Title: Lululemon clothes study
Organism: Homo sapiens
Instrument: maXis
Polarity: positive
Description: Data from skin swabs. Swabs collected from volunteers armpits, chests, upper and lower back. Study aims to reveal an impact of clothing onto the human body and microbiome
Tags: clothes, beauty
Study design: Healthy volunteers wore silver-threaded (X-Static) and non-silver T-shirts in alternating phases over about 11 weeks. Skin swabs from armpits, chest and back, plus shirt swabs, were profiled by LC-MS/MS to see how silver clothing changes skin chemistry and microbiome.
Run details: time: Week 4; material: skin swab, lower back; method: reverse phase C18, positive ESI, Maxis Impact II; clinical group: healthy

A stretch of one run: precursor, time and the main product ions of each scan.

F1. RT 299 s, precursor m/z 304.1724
strong (>30%): 113.0605 263.0789
medium (5-30%): 99.0424 114.1429 136.0852 157.0870 170.0589 179.0725 181.0741 189.1151 210.0452 211.1289 221.1145 241.1373 241.2301 287.2010 288.1775 301.1085

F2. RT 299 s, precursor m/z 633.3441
strong (>30%): 189.1098 227.1275 231.1310 319.1184 337.1722 349.1949 388.2413 400.2441 427.2317 440.2367 445.2395 447.2402 462.2242 569.3261 595.3331 602.2635 616.2925 631.3443

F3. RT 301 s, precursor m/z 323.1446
strong (>30%): 323.1469
medium (5-30%): 97.0644 109.0665 109.1019 162.1337 222.1104 231.0520 231.1579 238.1129 240.1176 245.0711 250.0815 252.1327 273.1452 289.1855 291.0715 293.1682 301.1772

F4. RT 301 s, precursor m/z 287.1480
strong (>30%): 113.0591 114.0664 171.1251 247.1393 280.1641
medium (5-30%): 97.0625 114.8780 115.0018 135.0764 201.0433 203.1666 228.8957 237.1183 243.2041 251.1944 251.2386 268.2241 285.1292

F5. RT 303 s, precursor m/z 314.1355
strong (>30%): 209.0453 245.0675 249.0665 263.0794 314.1383
medium (5-30%): 93.0743 105.0343 146.0556 149.0603 150.0610 161.0551 171.0312 171.0963 227.0577 231.0599 235.0862 264.0783 297.2431

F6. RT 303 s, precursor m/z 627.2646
strong (>30%): 263.0823 439.1628 627.2723
medium (5-30%): 213.1091 227.0589 227.1269 231.0548 245.0706 246.0633 267.0933 285.1071 397.1627 453.1063 453.1765 457.1679 473.2186 625.3229 625.3777

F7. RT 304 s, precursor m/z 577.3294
strong (>30%): 575.3192 577.3353
medium (5-30%): 97.1018 177.1059 178.0825 243.0832 250.1478 275.1635 333.2206 353.1881 369.2006 371.2430 405.2277 409.2303 419.2474 426.0500 430.7035 477.2221

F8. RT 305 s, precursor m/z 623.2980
strong (>30%): 194.0436 209.0817 227.0889 227.1415 285.1364 325.1591 337.1627 377.2171 381.1700 435.2043 435.2579 437.2216 466.7052 514.2580 567.8364 603.3494 621.3249 621.4002

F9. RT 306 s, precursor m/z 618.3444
strong (>30%): 189.1070 211.0278 227.0859 228.1172 231.1705 321.1639 349.1782 391.1569 397.2285 399.2450 415.2484 475.1930 545.3607 571.4154 583.3142 584.3072 598.3302 616.3418

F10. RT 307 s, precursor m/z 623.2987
strong (>30%): 623.3026
medium (5-30%): 115.0722 185.0752 211.0967 221.0816 227.1292 246.9138 305.0395 338.2110 351.2031 356.2143 414.2111 433.2235 580.3364 621.3015 621.3338 621.3531 621.3730

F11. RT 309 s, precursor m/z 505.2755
strong (>30%): 317.1679 505.2776
medium (5-30%): 95.0500 133.0645 133.1205 203.1832 241.1457 261.1057 267.1222 289.1137 297.2221 304.2325 382.1061 387.1639 407.2011 439.0911 503.2991 503.3209

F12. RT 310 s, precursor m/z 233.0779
strong (>30%): 233.0773
medium (5-30%): 176.0812

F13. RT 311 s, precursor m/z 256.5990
strong (>30%): 135.0814 154.0440 160.0476 169.0495 185.0100 236.0865 245.0907 254.1001
medium (5-30%): 119.0867 155.0888 162.9637 195.0207 201.0459 227.0852 236.9585 237.1486 246.0947 253.0985

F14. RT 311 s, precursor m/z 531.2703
strong (>30%): 119.0849 133.0626 263.1288 529.3415 531.2661
medium (5-30%): 157.0492 227.0591 227.1182 251.1010 265.1429 279.1646 305.1749 307.1193 397.1986 412.2039 422.2021 433.2149 529.3024

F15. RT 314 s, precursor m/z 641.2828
strong (>30%): 227.1270 454.1890 641.2823
medium (5-30%): 227.0488 239.0383 281.0576 326.1607 335.2237 357.1805 371.1883 377.1978 387.1720 400.1753 435.2440 467.1942 638.3416 639.3292 639.4097

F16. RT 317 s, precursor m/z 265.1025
strong (>30%): 265.1053
medium (5-30%): 99.0798 107.0831 119.0864 133.9721 143.0840 170.0091 238.2232 245.1736 246.0788 248.1386 249.1875 257.2300

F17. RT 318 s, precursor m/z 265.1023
strong (>30%): 265.1024
medium (5-30%): 83.0521 97.0251 109.1039 167.0722 177.0897 188.0618 208.0695 215.0384 230.8793 231.0881 236.0827 239.2048 247.0921 249.1374 250.0309 255.0755

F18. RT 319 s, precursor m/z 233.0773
strong (>30%): 233.0775
medium (5-30%): 143.0793 163.0884 170.0455 201.0714 208.9725

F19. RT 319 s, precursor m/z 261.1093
strong (>30%): 221.9322 243.1976 261.1094
medium (5-30%): 95.0851 113.0517 139.0795 207.0223 213.0921 231.0548 233.0479 233.1270 243.1387 251.1216
weak (<5%): 95.9258

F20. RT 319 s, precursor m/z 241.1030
strong (>30%): 97.0859 109.1018 113.0580 179.1708 183.1485 207.1513 241.1048
medium (5-30%): 134.0598 164.1149 166.0904 167.9666 168.1448 177.1692 197.1821 223.2008 225.1867 235.1992

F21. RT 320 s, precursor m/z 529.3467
strong (>30%): 162.0803 527.2722 527.3350 529.3475
medium (5-30%): 149.1378 152.1123 169.0938 181.0979 205.0841 234.1005 271.1672 275.1256 317.1002 327.2335 419.2488 484.4439 500.2673 521.2348

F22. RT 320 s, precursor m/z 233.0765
strong (>30%): 233.0783
medium (5-30%): 101.0540 127.0812 150.1439 152.0607 187.0935 190.0524 191.1797 198.1003 200.0898 202.0779 209.0645 209.1509 215.1785 217.1970

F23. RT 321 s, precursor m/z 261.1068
strong (>30%): 113.0623 261.1083
medium (5-30%): 107.0749 114.0683 130.9947 167.1135 177.1613 201.0404 244.1802 249.0557 258.9483

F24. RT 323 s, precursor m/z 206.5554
strong (>30%): 105.0329 160.9901 195.0469 197.0119
medium (5-30%): 104.8894 104.9924 105.0710 105.1077 106.0378 107.0398 119.0038 160.9615 179.0028 198.0120 199.0179 200.9894 204.0529

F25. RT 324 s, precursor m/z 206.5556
strong (>30%): 105.0333 160.9900
medium (5-30%): 106.0247 117.0010 148.0846 178.9660 179.0043 188.0459 194.9628 195.0546 196.7940 196.9393 197.0110 200.9956 204.0522 205.0105

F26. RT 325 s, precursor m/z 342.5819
strong (>30%): 105.0339 149.0597 283.0240
medium (5-30%): 106.0377 150.0601 163.0784 195.9261 220.9879 230.0001 237.0787 239.0007 265.0127 281.0385 281.1420 285.0298 287.0171 325.2504 340.1114

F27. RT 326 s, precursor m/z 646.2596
strong (>30%): 149.0596 315.1239 337.1052
medium (5-30%): 316.1231 332.1497 333.1505
weak (<5%): 95.0561 149.0213 150.0626 232.1006 267.1359 317.1387 333.2031 334.2172 338.1136 349.1660 388.2275 646.2666

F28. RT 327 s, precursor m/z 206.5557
strong (>30%): 105.0322 149.0913 160.9918 195.0482
medium (5-30%): 105.1259 106.0289 178.1243 178.9996 186.0446 196.0535 197.0126 198.0131 200.9890

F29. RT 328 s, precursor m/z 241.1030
strong (>30%): 241.1055
medium (5-30%): 96.0856 99.0440 110.1065 111.1160 113.0578 161.0952 162.9863 164.0865 173.9943 183.1077 187.1503 189.1252 205.0381 209.0612 223.2061 224.1205 225.1895

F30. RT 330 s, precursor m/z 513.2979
strong (>30%): 83.0884 91.0527 91.0717 127.1036 205.1303 211.0937 215.1726 369.1424 383.2284 387.1447 451.1370 451.3443 467.2619 480.7601 481.3017 497.3007 503.2471 511.3242

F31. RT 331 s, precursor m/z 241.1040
strong (>30%): 241.1056
medium (5-30%): 113.0602 123.0835 135.1227 149.1258 155.1609 179.1816 205.1185 205.1756 223.1176 223.2098 225.1958

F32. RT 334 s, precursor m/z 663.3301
strong (>30%): 663.3344
medium (5-30%): 101.0220 119.0843 123.1187 125.1021 191.1054 219.1757 249.1080 286.1151 294.1713 454.0859 461.1706 476.2298 540.3065 629.4079 641.7980 661.3653 661.3819

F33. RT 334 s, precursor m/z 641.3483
strong (>30%): 125.0955 153.0907 163.1087 171.1004 227.1323 397.2251 415.2254 453.2460 623.3485 624.3391 639.3443
medium (5-30%): 203.1948 228.1308 263.0857 323.2184 627.3354 635.3565 638.3568

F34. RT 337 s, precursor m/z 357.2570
strong (>30%): 357.2614
medium (5-30%): 93.0800 137.1322 155.1036 163.0719 175.1470 208.9665 210.1774 258.1537 265.1419 277.0887 285.0681 285.2228 293.2256 309.0836 312.1898 313.1743 337.1968

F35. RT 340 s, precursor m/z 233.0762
strong (>30%): 233.0776
medium (5-30%): 141.9853 149.1302 161.0926 200.0950 217.0635 231.2026

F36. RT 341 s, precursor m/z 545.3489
strong (>30%): 543.3314 545.3521
medium (5-30%): 104.1157 133.1022 198.0806 202.0636 217.1430 319.1637 329.2027 336.1517 343.2245 345.2030 371.2611 401.1638 429.2652 487.2880 525.3314 529.3649

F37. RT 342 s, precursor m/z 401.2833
strong (>30%): 401.2863
medium (5-30%): 155.1109 175.1258 206.0432 209.0643 223.0933 229.1242 238.0478 263.0788 264.1976 275.1560 317.0147 365.1268 367.3230 381.2151 382.2034
weak (<5%): 281.1543 354.1757

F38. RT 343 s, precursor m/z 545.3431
strong (>30%): 125.0953 166.1029 170.1284 261.0317 329.2082 355.1846 361.7034 371.2421 424.2706 441.0880 542.3027 545.3474
medium (5-30%): 185.1751 215.1244 227.1270 247.0197 289.0765 403.2578

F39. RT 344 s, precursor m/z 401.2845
strong (>30%): 401.2864
medium (5-30%): 165.0882 175.1075 219.1048 253.0786 255.0753 281.2346 293.1336 307.2552 309.1887 339.6918 340.8894 364.2001 389.2045 391.2383 398.1263 399.1720 399.2038

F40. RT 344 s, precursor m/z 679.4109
strong (>30%): 679.4196
medium (5-30%): 121.1029 187.1098 189.1173 221.1238 237.1424 255.1676 269.2105 307.0947 317.1533 333.6736 357.1655 365.1383 440.7956 477.2961 491.3150 663.3568 677.3860

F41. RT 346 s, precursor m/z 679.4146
strong (>30%): 679.4169
medium (5-30%): 148.9871 185.0995 191.1412 198.1480 211.0909 227.0583 259.0827 337.0974 364.9875 365.2434 491.3087 515.8113 599.2946 646.4429 665.4567 676.4126 677.3755

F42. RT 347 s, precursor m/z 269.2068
strong (>30%): 269.2096
medium (5-30%): 95.0812 105.0323 135.0786 135.1180 151.0752 155.1385 167.1083 179.1469 183.1702 205.1922 215.1845 216.1848 225.1658 247.1142 251.1911 252.2053 267.1520

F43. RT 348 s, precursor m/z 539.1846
strong (>30%): 539.1924
medium (5-30%): 137.1371 159.1025 233.0754 259.1758 316.1579 415.2058 537.3080 537.3483
weak (<5%): 110.1026 161.0931 197.0815 231.1306 266.1017 396.2059 419.1391 435.1958 451.1924

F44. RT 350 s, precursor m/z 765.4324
strong (>30%): 385.2190 763.4224 765.4373
medium (5-30%): 124.0551 141.0994 165.1317 176.0838 193.1230 209.1306 227.1241 228.1306 338.1079 411.2298 537.2458 577.3303 579.2758 763.2996 763.4089

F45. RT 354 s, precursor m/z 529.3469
strong (>30%): 375.2318 413.2704 507.4957 527.3030 529.3477
medium (5-30%): 121.1227 165.0865 193.0871 197.0143 347.2357 420.7343 469.3076 471.3033 499.7418 512.3389 513.3039 527.2490 527.3502

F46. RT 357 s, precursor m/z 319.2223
strong (>30%): 319.2257
medium (5-30%): 85.0643 121.1032 124.0422 165.0068 169.0993 189.1124 213.0140 215.0622 218.1896 235.1661 236.2056 251.0590 269.1057 277.1426 291.1059 312.1767 317.2925

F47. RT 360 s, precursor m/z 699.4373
strong (>30%): 699.4454
medium (5-30%): 149.0967 177.1270 190.1186 226.8905 263.1990 271.1511 279.1916 291.2653 356.0755 367.2514 397.2096 445.2353 511.3460 512.3550 592.8190 697.3819 697.4289

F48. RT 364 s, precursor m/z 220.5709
strong (>30%): 105.0331 215.0207
medium (5-30%): 90.9444 105.0608 106.0408 113.0602 114.0640 123.1121 160.9895 161.0945 162.9943 178.9976 196.9557 197.0118 209.0643 214.8282 216.0295 218.0701

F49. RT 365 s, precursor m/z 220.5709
strong (>30%): 105.0337 106.0408 126.0573 138.9880 160.9905 179.0040 197.0115 209.0625 215.0261 218.0716
medium (5-30%): 105.0588 113.0623 163.0769 164.0741 200.0504 212.9874 216.0281 219.0166

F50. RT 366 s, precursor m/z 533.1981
strong (>30%): 301.1102 362.1271
medium (5-30%): 99.0462 99.0799 105.0324 163.0745 178.1700 359.0766 363.1325 365.1315 381.1087 399.1141 499.3173 503.1409 504.1509 521.1396 530.3411 531.3588

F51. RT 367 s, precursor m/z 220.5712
strong (>30%): 105.0334 197.0126 209.0636 215.0224 218.0710
medium (5-30%): 106.0382 149.0117 160.9902 162.0933 163.0786 167.0185 180.1107 188.9673 199.1196 200.0593 202.9285 216.0266 219.0318

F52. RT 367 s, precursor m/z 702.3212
strong (>30%): 163.0761 365.1368
medium (5-30%): 164.0783 343.1544 344.1618 360.1835
weak (<5%): 105.0338 173.0926 243.0981 309.1300 342.2706 343.2042 345.1548 361.1816 363.2504 366.1430 417.3152 699.4370

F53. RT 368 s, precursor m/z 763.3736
strong (>30%): 421.2327
medium (5-30%): 321.1438 365.1369 366.1379 419.2667 422.2348 423.2392 745.4047
weak (<5%): 239.1465 417.0827 419.1851 421.3397 435.0896 445.7270 469.3141 535.2362 661.4614 761.4252

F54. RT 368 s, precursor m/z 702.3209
strong (>30%): 163.0753 343.1543 365.1364
medium (5-30%): 164.0790 344.1584
weak (<5%): 137.0975 175.1078 243.0910 244.1273 357.1815 360.1837 361.1842 362.1968 363.2398 487.3020 675.3781 699.4024 700.3512

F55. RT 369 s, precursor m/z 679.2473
strong (>30%): 337.1031 365.1354
medium (5-30%): 228.0981 335.2168 337.1963 365.1896 366.1407 367.1465 677.3411 677.3978
weak (<5%): 125.0622 221.1647 341.6885 381.1685 392.1930 393.1519 457.2494 575.3249

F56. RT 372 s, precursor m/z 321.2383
strong (>30%): 321.2342
medium (5-30%): 91.0545 93.0703 152.0925 184.0630 196.8771 199.1470 234.0337 235.0767 238.0724 278.2301 284.1676 287.1768 299.1548 303.2280 305.2442 315.0570 319.2195

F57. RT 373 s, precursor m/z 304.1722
strong (>30%): 113.0589 219.1283 237.0928 259.2459 260.7358 263.9000 295.1828
medium (5-30%): 93.0742 114.0639 125.0931 218.1065 239.0998 241.2014 251.0676 267.2589 271.1734 275.0867 285.1739

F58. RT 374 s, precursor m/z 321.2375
strong (>30%): 121.0111 131.0062 131.0951 205.1927 221.0994 235.0650 243.0488 245.2207 255.1012 272.2442 302.1457 303.2247 303.3030 304.2367 305.1335 319.1856 319.2238
medium (5-30%): 315.7686

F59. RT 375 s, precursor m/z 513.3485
strong (>30%): 233.0802 397.2681 511.3388 513.3544
medium (5-30%): 97.1017 175.0683 212.0905 276.1816 291.2312 325.2304 331.2992 370.2379 398.2717 418.2318 430.3229 495.3905 511.2909 511.3811

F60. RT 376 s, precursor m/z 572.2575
strong (>30%): 572.2623
medium (5-30%): 107.0855 109.0917 125.0945 147.0493 189.0770 199.0804 227.1321 237.1433 246.1265 282.1649 301.1394 303.1788 323.1846 333.2166 393.1644 432.7398 553.4081

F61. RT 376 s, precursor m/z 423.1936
strong (>30%): 341.2654 423.1998
medium (5-30%): 109.1021 143.0683 151.0731 164.1460 169.1979 265.1416 292.1263 297.2303 321.2104 342.2651 343.2849 345.2025 372.1495 387.1494 403.1742 415.2311

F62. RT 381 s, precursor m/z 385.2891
strong (>30%): 385.2928
medium (5-30%): 101.0681 121.1009 128.0710 163.0732 171.0886 201.0404 225.0523 226.0603 239.1742 246.1478 247.0954 263.0858 292.2210 294.1578 299.1725 335.0067 383.1665

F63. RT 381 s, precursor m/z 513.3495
strong (>30%): 397.2729 398.2767 513.3505
medium (5-30%): 137.0952 149.1404 173.0792 221.1409 227.1271 233.0937 241.1091 245.1402 280.1407 324.6523 329.0700 342.7124 368.3130 511.2557 511.3505

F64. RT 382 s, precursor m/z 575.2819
strong (>30%): 573.3434 575.2842
medium (5-30%): 85.0643 193.0710 203.0817 268.1526 295.2693 321.8529 338.9114 339.2451 453.2386 455.3435 496.6937 505.8697 535.3106 537.3722 572.3878 573.3948

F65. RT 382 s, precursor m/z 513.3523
strong (>30%): 511.3291 513.3560
medium (5-30%): 97.0292 125.0601 133.1080 174.0844 205.1159 207.1488 269.2037 313.2297 367.2059 390.9243 397.2762 425.3023 429.3201 445.3324 495.0662 497.3548

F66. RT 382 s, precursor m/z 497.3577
strong (>30%): 494.5720 497.3644
medium (5-30%): 84.0425 87.0466 153.1632 170.2017 197.1154 245.0603 251.1442 253.1459 277.2188 317.1400 357.1850 393.3260 462.3527 487.7864 495.3600 495.5706

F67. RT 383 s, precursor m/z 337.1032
strong (>30%): 337.1037
medium (5-30%): 97.1038 98.9731 151.0852 165.1040 189.0466 189.1069 217.1172 255.0856 257.1061 263.1993 290.2163 313.0605 319.2856 320.2863 321.2422 335.2086
weak (<5%): 263.1476

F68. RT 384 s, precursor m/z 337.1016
strong (>30%): 337.1049
medium (5-30%): 91.0530 99.0485 121.0924 133.0912 143.1083 175.0607 221.0703 222.1196 227.0710 234.0530 252.1996 253.1240 291.1503 291.2081 311.9238 335.1740 335.2221

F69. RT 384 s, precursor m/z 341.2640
strong (>30%): 341.2631
medium (5-30%): 105.0305 109.0647 120.0646 120.8361 121.1012 149.1335 153.1313 157.0997 157.1246 163.0711 165.1631 189.2029 201.0861 218.1928 329.0275 332.7151 337.0555

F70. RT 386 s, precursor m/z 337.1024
strong (>30%): 337.1043
medium (5-30%): 82.9744 84.0189 100.0997 103.0723 159.1204 175.1345 228.1375 232.1344 254.8695 263.1995 275.2398 279.0491 281.1588 281.2022 301.1900 303.2239 304.1609

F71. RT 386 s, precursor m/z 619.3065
strong (>30%): 619.3114
medium (5-30%): 191.1031 233.0667 240.0901 306.2251 307.2561 323.1762 327.2956 409.2627 413.9616 457.2072 457.7226 499.3588 539.4228 580.3087 599.3787 617.3482 617.3982

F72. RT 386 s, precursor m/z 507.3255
strong (>30%): 507.3302
medium (5-30%): 97.0979 101.0583 109.0999 111.0829 155.0197 161.1363 181.0795 189.1617 214.0471 224.0649 265.1252 285.1867 334.1876 354.1882 407.3312 429.3225 505.3052

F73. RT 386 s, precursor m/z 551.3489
strong (>30%): 89.0573 139.0751 155.1040 179.1392 228.8839 234.1441 237.0787 239.1499 312.0747 321.1102 393.7052 420.2454 436.4884 473.3474 474.3380 526.2813 548.3535 549.3496

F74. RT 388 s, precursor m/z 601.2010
strong (>30%): 601.2043
medium (5-30%): 81.0732 99.0422 119.0865 124.1218 177.1109 233.0797 305.0777 324.2074 340.1805 381.0964 382.0989 383.1000 390.1916 411.2586 479.1547 599.0656 599.3436
